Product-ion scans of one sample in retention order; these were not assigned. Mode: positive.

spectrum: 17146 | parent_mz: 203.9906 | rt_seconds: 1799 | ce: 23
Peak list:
81.942 13
86.909 12
132.867 14
203.991 100
END

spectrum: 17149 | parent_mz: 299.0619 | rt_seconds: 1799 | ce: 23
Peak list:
63.956 53
281.052 77
299.062 100
END

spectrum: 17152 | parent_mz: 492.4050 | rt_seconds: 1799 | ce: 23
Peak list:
74.954 87
113.107 100
221.891 81
251.221 89
472.740 92
END

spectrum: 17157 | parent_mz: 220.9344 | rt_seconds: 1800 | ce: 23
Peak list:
63.043 13
73.058 13
78.995 17
90.965 16
90.977 100
115.975 14
137.011 13
165.055 16
187.156 21
193.121 16
END

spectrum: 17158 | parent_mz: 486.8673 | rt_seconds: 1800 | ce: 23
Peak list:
63.067 94
76.968 81
80.982 76
81.004 93
91.891 80
164.103 100
201.960 84
285.222 84
456.845 83
463.763 88
END

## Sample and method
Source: Homo sapiens
Instrument: Thermo Orbitrap Exploris 240
Sample: time: 48 hours post infection; treatment: HCMV infection (TB40/E-GFP); strain: HFF-hTERT fibroblasts; material: cultured fibroblast cells; chromatography: Reversed phase; Phenomenex Kinetex C18 (100 x 2.1mm,2.6um); sample source: Primary human fibroblast cells (HFF)
Data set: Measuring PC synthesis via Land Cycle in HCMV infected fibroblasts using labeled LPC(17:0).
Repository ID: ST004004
